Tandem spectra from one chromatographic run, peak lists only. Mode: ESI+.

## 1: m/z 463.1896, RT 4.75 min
166.083 | 8
193.082 | 8
204.069 | 6
212.962 | 7
234.073 | 8
261.133 | 7
305.141 | 9
347.096 | 7
356.980 | 8
365.237 | 7
390.171 | 7
403.144 | 7
443.233 | 7
447.292 | 7
461.185 | 9
461.247 | 8
461.280 | 7
463.184 | 100

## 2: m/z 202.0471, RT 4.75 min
147.031 | 19
147.116 | 9
202.048 | 100

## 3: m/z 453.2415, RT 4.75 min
107.084 | 53
139.073 | 63
181.128 | 71
208.032 | 49
227.131 | 65
231.126 | 57
238.099 | 49
289.121 | 41
291.126 | 56
301.096 | 53
305.159 | 69
341.193 | 42
348.107 | 42
367.194 | 49
379.174 | 44
413.036 | 42
451.222 | 69
451.270 | 100

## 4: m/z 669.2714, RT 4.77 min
167.081 | 5
169.099 | 5
185.129 | 5
227.139 | 8
309.144 | 5
310.150 | 6
337.096 | 12
353.092 | 12
365.131 | 5
464.286 | 5
549.180 | 5
549.228 | 11
551.237 | 5
609.232 | 11
609.265 | 12
610.244 | 9
665.319 | 5
669.278 | 100

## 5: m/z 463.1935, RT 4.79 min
109.067 | 3
207.066 | 3
225.097 | 3
233.032 | 3
233.074 | 5
244.046 | 3
251.127 | 4
271.117 | 3
292.195 | 2
297.184 | 3
347.064 | 3
347.105 | 13
443.222 | 5
445.279 | 3
461.195 | 4
461.232 | 8
461.276 | 3
463.192 | 100

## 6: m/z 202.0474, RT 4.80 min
129.094 | 87
141.053 | 75
171.027 | 100
182.042 | 51
184.103 | 60
193.098 | 80

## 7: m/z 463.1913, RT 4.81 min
137.095 | 4
189.104 | 3
199.135 | 4
243.078 | 12
251.114 | 5
255.157 | 5
261.104 | 8
273.164 | 6
305.107 | 3
311.176 | 3
339.220 | 5
343.116 | 3
347.110 | 6
426.279 | 4
443.258 | 5
461.212 | 4
461.257 | 6
463.191 | 100

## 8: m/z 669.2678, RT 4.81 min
158.083 | 8
181.096 | 12
222.117 | 8
227.142 | 14
337.103 | 33
353.110 | 13
353.226 | 14
369.170 | 8
372.201 | 8
426.240 | 8
429.183 | 11
549.155 | 8
549.229 | 11
550.242 | 8
609.259 | 21
610.255 | 11
667.055 | 8
669.273 | 100

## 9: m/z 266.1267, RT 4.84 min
105.030 | 100
163.067 | 46
173.097 | 40
174.077 | 71
181.074 | 42
189.043 | 43
207.033 | 46
210.075 | 83
219.053 | 43
221.075 | 51
231.203 | 42
245.019 | 46
249.091 | 31
249.126 | 42
249.172 | 57
249.196 | 51
264.109 | 25

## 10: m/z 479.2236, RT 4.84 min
147.117 | 4
149.052 | 4
231.115 | 4
233.011 | 4
233.077 | 100
234.008 | 4
234.079 | 12
243.141 | 4
251.180 | 4
259.086 | 4
269.118 | 17
275.184 | 4
311.178 | 4
317.282 | 4
329.333 | 4
339.222 | 5
444.301 | 4
479.227 | 6

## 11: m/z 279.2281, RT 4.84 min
91.055 | 14
109.102 | 14
113.099 | 32
117.072 | 17
118.074 | 18
123.106 | 16
135.120 | 13
137.063 | 17
151.148 | 20
163.110 | 14
178.070 | 13
181.098 | 13
181.127 | 13
195.141 | 13
209.069 | 13
219.218 | 18
261.223 | 16
279.228 | 100

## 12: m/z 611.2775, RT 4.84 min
168.082 | 3
189.112 | 4
295.191 | 3
333.186 | 5
337.103 | 6
363.196 | 3
365.133 | 100
366.093 | 8
366.129 | 13
367.129 | 4
383.184 | 4
404.138 | 3
429.131 | 3
549.237 | 6
595.294 | 4
608.241 | 4
609.248 | 16
609.315 | 6

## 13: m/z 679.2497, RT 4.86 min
125.061 | 2
149.054 | 2
213.152 | 2
236.128 | 3
287.190 | 2
317.209 | 2
335.213 | 5
337.103 | 68
338.103 | 12
339.099 | 4
363.227 | 3
365.133 | 100
366.134 | 19
367.128 | 4
367.156 | 7
381.165 | 3
607.277 | 2
677.369 | 4

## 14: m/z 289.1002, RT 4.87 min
99.079 | 17
105.065 | 12
109.098 | 18
119.071 | 16
149.058 | 13
171.103 | 8
191.103 | 10
191.187 | 9
211.068 | 9
217.144 | 10
235.191 | 9
235.209 | 10
251.203 | 8
253.217 | 8
269.222 | 12
289.102 | 100

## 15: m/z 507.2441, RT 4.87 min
109.067 | 18
149.059 | 21
155.081 | 20
180.089 | 21
207.048 | 20
219.118 | 18
235.139 | 22
245.050 | 20
261.113 | 100
262.102 | 21
265.135 | 26
267.104 | 20
280.138 | 23
305.147 | 24
333.192 | 18
347.200 | 21
504.322 | 27
505.294 | 30

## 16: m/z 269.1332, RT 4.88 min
115.116 | 20
130.114 | 7
153.078 | 15
164.077 | 14
191.173 | 11
233.066 | 9
234.106 | 10
247.172 | 7
253.127 | 3
253.227 | 20
269.131 | 100

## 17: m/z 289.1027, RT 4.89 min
123.080 | 7
126.089 | 24
165.127 | 32
179.126 | 11
197.005 | 17
213.081 | 10
235.195 | 17
237.148 | 20
255.131 | 13
269.171 | 23
270.132 | 13
271.229 | 15
272.180 | 5
272.229 | 10
273.184 | 12
287.103 | 20
289.103 | 100

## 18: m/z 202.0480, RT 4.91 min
132.101 | 10
174.038 | 11
202.046 | 100

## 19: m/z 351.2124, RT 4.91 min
109.105 | 5
165.060 | 5
175.023 | 7
189.113 | 11
195.104 | 6
197.078 | 8
227.132 | 6
237.110 | 7
263.187 | 8
277.141 | 6
279.227 | 8
285.071 | 5
305.123 | 4
315.146 | 4
317.172 | 5
323.222 | 8
349.190 | 20
351.211 | 100

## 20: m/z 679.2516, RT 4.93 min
178.115 | 2
335.083 | 6
337.103 | 50
338.107 | 10
339.212 | 3
349.209 | 2
365.137 | 100
366.095 | 5
366.135 | 27
367.136 | 4

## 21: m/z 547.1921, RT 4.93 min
135.075 | 2
227.126 | 2
233.077 | 20
234.080 | 7
261.106 | 5
335.082 | 8
336.090 | 6
337.025 | 5
337.101 | 100
337.246 | 3
338.105 | 18
339.105 | 6
340.121 | 3
440.140 | 2
490.322 | 3
509.371 | 3
545.255 | 4
545.367 | 7

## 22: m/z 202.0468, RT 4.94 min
105.030 | 11
202.048 | 100

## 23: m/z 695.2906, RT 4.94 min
157.103 | 12
169.101 | 14
222.121 | 12
232.130 | 11
253.144 | 19
253.155 | 21
263.131 | 12
303.146 | 9
337.098 | 17
366.139 | 12
395.186 | 10
455.193 | 13
515.193 | 11
575.253 | 15
635.260 | 20
635.298 | 14
692.321 | 10
695.291 | 100

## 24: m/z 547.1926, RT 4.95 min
131.087 | 4
189.110 | 9
196.093 | 3
227.131 | 3
233.077 | 29
245.066 | 3
261.110 | 7
336.091 | 3
337.007 | 3
337.105 | 100
338.105 | 30
339.103 | 4
343.107 | 3
377.232 | 4
485.114 | 3
545.223 | 3
545.281 | 5
545.368 | 3

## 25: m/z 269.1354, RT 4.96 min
93.063 | 9
95.081 | 13
101.052 | 15
111.075 | 15
115.036 | 17
163.075 | 15
167.109 | 11
172.112 | 12
191.181 | 17
195.220 | 12
205.156 | 15
223.199 | 12
229.066 | 12
229.215 | 10
233.135 | 11
251.050 | 17
267.165 | 13
269.135 | 100

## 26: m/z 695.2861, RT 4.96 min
151.114 | 11
167.065 | 10
183.118 | 11
195.120 | 21
253.152 | 20
351.214 | 22
352.214 | 16
365.136 | 27
369.031 | 14
381.175 | 14
383.188 | 17
471.135 | 12
635.208 | 15
635.281 | 34
636.280 | 15
637.290 | 12
693.334 | 20
695.293 | 100

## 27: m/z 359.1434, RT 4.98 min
105.026 | 11
149.056 | 11
163.046 | 14
163.072 | 100
164.074 | 16
166.170 | 9
179.072 | 11
180.074 | 11
237.113 | 16
279.176 | 7
287.171 | 7
288.101 | 10
321.239 | 8
339.112 | 8
339.221 | 8
343.132 | 9
357.190 | 7
359.141 | 77

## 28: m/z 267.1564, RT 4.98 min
93.064 | 26
105.032 | 29
135.107 | 22
167.100 | 31
209.118 | 28
249.152 | 26
249.187 | 57
267.153 | 100

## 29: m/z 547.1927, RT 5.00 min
160.993 | 4
217.155 | 3
233.080 | 17
234.079 | 7
253.147 | 4
261.107 | 12
295.225 | 4
307.098 | 23
307.146 | 3
308.097 | 9
335.229 | 4
337.102 | 100
337.193 | 4
338.108 | 14
339.064 | 4
365.102 | 5
545.328 | 5
545.361 | 6

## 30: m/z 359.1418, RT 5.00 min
101.920 | 18
139.071 | 17
147.043 | 12
149.057 | 26
152.136 | 21
155.006 | 15
163.075 | 65
167.098 | 14
169.090 | 17
175.151 | 20
181.123 | 17
199.097 | 15
211.130 | 18
215.143 | 19
229.120 | 14
237.085 | 25
300.141 | 24
359.144 | 100

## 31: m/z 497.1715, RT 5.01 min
155.082 | 12
163.077 | 12
163.110 | 11
166.068 | 10
181.127 | 15
183.104 | 10
261.109 | 63
291.177 | 11
312.133 | 10
338.087 | 10
339.132 | 11
371.212 | 10
375.134 | 13
394.177 | 10
432.276 | 14
494.277 | 10
495.302 | 17
497.176 | 100

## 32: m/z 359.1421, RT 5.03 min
105.033 | 21
122.103 | 10
147.007 | 8
147.039 | 14
149.039 | 13
149.065 | 10
155.098 | 7
163.071 | 73
164.054 | 7
165.118 | 8
192.068 | 8
199.083 | 8
201.144 | 10
239.120 | 9
324.177 | 8
324.226 | 8
325.264 | 9
359.140 | 100

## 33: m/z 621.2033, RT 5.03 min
157.083 | 11
197.007 | 14
274.918 | 13
281.138 | 13
283.093 | 14
305.178 | 22
307.088 | 100
308.105 | 13
309.130 | 13
337.104 | 38
365.160 | 15
371.205 | 12
380.104 | 17
456.973 | 15
501.220 | 13
583.343 | 15
618.304 | 17
618.392 | 12

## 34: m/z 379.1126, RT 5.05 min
105.015 | 76
141.078 | 57
177.106 | 57
235.097 | 84
254.133 | 67
277.187 | 85
283.106 | 70
285.098 | 70
294.243 | 81
295.190 | 69
297.076 | 100
307.172 | 57
337.170 | 54
353.139 | 97
356.171 | 78
361.181 | 94
377.196 | 55
377.317 | 93

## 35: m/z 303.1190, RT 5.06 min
95.083 | 62
97.090 | 68
105.018 | 63
111.041 | 56
125.087 | 68
155.090 | 60
175.113 | 37
189.116 | 100
199.038 | 56
214.028 | 57
230.064 | 33
246.073 | 32
249.200 | 49
251.116 | 48
261.082 | 63
263.300 | 35
269.189 | 47
301.012 | 66

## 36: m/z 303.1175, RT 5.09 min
172.073 | 3
189.039 | 6
215.180 | 6
228.161 | 7
231.036 | 6
239.100 | 13
256.264 | 12
265.143 | 7
301.149 | 7
303.118 | 100

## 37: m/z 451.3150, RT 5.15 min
161.085 | 35
163.046 | 26
165.124 | 26
192.023 | 26
205.042 | 26
241.144 | 38
251.051 | 28
255.190 | 28
268.240 | 54
268.261 | 100
269.270 | 27
270.075 | 27
391.027 | 34
393.178 | 40
413.261 | 31
449.249 | 51
449.277 | 49
451.318 | 60

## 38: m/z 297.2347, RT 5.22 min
85.062 | 13
121.106 | 14
123.116 | 24
127.108 | 28
145.098 | 13
160.115 | 17
165.076 | 17
193.154 | 14
239.226 | 17
253.237 | 13
257.235 | 16
261.228 | 16
277.200 | 19
278.216 | 19
279.222 | 100
280.242 | 24
295.182 | 19
295.214 | 21

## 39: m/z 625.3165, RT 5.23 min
171.105 | 4
211.092 | 4
307.129 | 3
307.183 | 5
311.125 | 13
312.114 | 4
323.176 | 5
324.189 | 3
335.217 | 8
337.098 | 4
338.103 | 3
416.228 | 3
437.208 | 9
438.182 | 3
438.211 | 3
571.334 | 3
622.039 | 4
625.312 | 100

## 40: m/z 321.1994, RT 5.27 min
111.075 | 13
179.041 | 6
199.134 | 8
209.056 | 10
215.024 | 11
225.008 | 7
227.037 | 11
227.210 | 6
259.148 | 16
261.036 | 10
271.084 | 7
319.164 | 6
321.202 | 100

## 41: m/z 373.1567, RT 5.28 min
150.061 | 40
169.091 | 38
175.086 | 25
179.055 | 64
195.064 | 30
213.111 | 26
215.102 | 29
217.136 | 35
231.104 | 27
234.169 | 25
281.300 | 27
297.090 | 27
354.107 | 36
355.241 | 28
357.227 | 30
371.123 | 28
371.228 | 27
373.154 | 100

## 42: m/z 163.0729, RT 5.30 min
105.009 | 7
105.031 | 32
163.073 | 100

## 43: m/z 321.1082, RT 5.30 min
107.072 | 5
163.070 | 3
164.111 | 5
173.063 | 4
185.042 | 3
199.126 | 4
271.272 | 3
277.083 | 3
277.213 | 3
279.153 | 3
305.116 | 3
317.138 | 3
318.196 | 4
319.147 | 3
319.211 | 3
319.289 | 15
319.309 | 11
321.111 | 100

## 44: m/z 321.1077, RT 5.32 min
104.073 | 17
121.101 | 15
136.998 | 10
137.113 | 11
160.974 | 11
209.117 | 10
225.067 | 13
225.127 | 16
245.099 | 10
257.241 | 14
265.270 | 11
283.274 | 20
303.200 | 10
318.295 | 20
319.189 | 19
319.238 | 26
319.301 | 100
321.108 | 49

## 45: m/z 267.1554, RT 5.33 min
93.047 | 12
95.083 | 6
100.077 | 15
165.088 | 10
207.050 | 9
233.069 | 15
245.014 | 13
251.210 | 10
265.176 | 25
265.247 | 18
267.155 | 100

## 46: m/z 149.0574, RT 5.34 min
81.066 | 1
105.031 | 21
107.069 | 4
122.102 | 2
149.058 | 100

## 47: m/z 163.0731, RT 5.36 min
105.034 | 69
105.165 | 3
105.317 | 3
137.675 | 5
163.070 | 100

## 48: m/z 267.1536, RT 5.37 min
107.072 | 5
112.079 | 7
113.058 | 6
127.078 | 4
137.058 | 6
167.178 | 9
203.177 | 10
209.060 | 8
214.941 | 4
215.020 | 6
221.188 | 6
249.146 | 5
249.897 | 2
250.166 | 5
251.187 | 7
253.182 | 3
265.238 | 4
267.154 | 100

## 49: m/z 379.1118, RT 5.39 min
88.033 | 15
109.087 | 8
149.044 | 11
163.039 | 9
245.163 | 8
271.071 | 10
271.129 | 7
279.237 | 14
288.179 | 11
310.259 | 7
333.184 | 10
337.102 | 9
363.249 | 8
377.093 | 10
377.155 | 9
377.203 | 8
377.299 | 18
379.110 | 100

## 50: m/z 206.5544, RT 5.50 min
105.033 | 100
107.129 | 12
160.960 | 32
160.992 | 47
165.082 | 29
182.975 | 18
196.997 | 12
197.021 | 23

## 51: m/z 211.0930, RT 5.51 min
105.033 | 43
114.127 | 10
123.041 | 15
149.021 | 21
149.055 | 100
150.059 | 17
195.131 | 11
211.095 | 17

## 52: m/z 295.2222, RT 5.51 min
105.031 | 33
116.041 | 22
135.121 | 22
140.990 | 19
151.039 | 23
155.112 | 45
164.012 | 26
183.141 | 27
187.095 | 22
199.153 | 21
233.226 | 28
262.105 | 18
277.181 | 49
277.210 | 27
279.206 | 24
279.243 | 23
293.172 | 25
293.207 | 100

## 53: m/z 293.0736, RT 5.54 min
78.044 | 3
105.031 | 3
109.104 | 3
149.059 | 11
150.070 | 4
161.841 | 2
173.140 | 2
177.130 | 2
181.109 | 2
223.112 | 3
247.205 | 2
249.217 | 3
255.031 | 2
259.208 | 2
267.054 | 2
277.239 | 3
291.180 | 2
293.076 | 100

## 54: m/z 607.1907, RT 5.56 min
262.117 | 4
267.152 | 4
291.134 | 5
291.188 | 4
335.213 | 7
336.971 | 4
337.009 | 4
337.101 | 100
337.234 | 4
338.101 | 12
338.126 | 11
338.230 | 4
339.113 | 4
339.251 | 4
412.173 | 4
425.251 | 4
475.110 | 4
605.372 | 4

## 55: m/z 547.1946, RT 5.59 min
107.083 | 2
165.077 | 2
227.119 | 2
229.087 | 3
233.000 | 3
233.078 | 24
253.197 | 2
261.102 | 5
265.176 | 3
275.170 | 2
291.158 | 2
337.101 | 100
337.241 | 4
338.104 | 15
395.286 | 3
411.216 | 2
510.341 | 2
545.352 | 5

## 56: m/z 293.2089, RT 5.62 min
83.050 | 8
95.040 | 6
99.080 | 5
107.084 | 6
151.113 | 15
152.113 | 8
167.145 | 5
177.123 | 8
181.120 | 6
187.113 | 5
223.098 | 5
223.124 | 9
224.126 | 4
229.108 | 5
275.201 | 6
276.190 | 4
277.211 | 13
293.207 | 100

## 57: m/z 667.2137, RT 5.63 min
233.067 | 6
267.125 | 7
277.219 | 8
337.104 | 100
337.234 | 11
338.102 | 16
349.195 | 7
351.205 | 10
353.061 | 8
353.160 | 15
353.199 | 8
353.227 | 7
354.164 | 6
354.208 | 11
355.196 | 7
357.149 | 6
369.185 | 7
665.302 | 14

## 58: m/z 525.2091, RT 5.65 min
105.037 | 8
113.050 | 5
115.030 | 5
149.056 | 12
155.143 | 5
160.103 | 6
189.169 | 7
191.130 | 6
249.036 | 6
251.132 | 5
261.101 | 7
305.078 | 13
337.102 | 8
357.129 | 5
409.120 | 6
410.119 | 5
523.324 | 6
525.205 | 100

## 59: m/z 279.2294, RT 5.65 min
95.082 | 36
109.103 | 18
127.102 | 18
135.095 | 20
147.097 | 19
149.093 | 15
151.102 | 11
158.082 | 12
162.943 | 20
163.146 | 16
165.091 | 13
180.139 | 12
193.161 | 15
232.071 | 14
233.230 | 15
261.223 | 33
263.177 | 19
279.227 | 100

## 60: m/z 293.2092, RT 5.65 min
151.115 | 23
173.165 | 15
177.061 | 13
205.129 | 13
209.121 | 44
210.123 | 16
216.018 | 14
229.071 | 22
233.162 | 16
236.037 | 14
253.063 | 13
253.099 | 13
253.136 | 83
263.083 | 13
264.995 | 13
285.056 | 17
291.197 | 20
293.208 | 100

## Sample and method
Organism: Homo sapiens
Mass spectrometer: maXis
Run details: treatment: decomposition of donor body outdoors; method: reverse phase C18, positive ESI, maXis II; material: skin swab; clinical group: deceased; extract: 80% methanol
Dataset: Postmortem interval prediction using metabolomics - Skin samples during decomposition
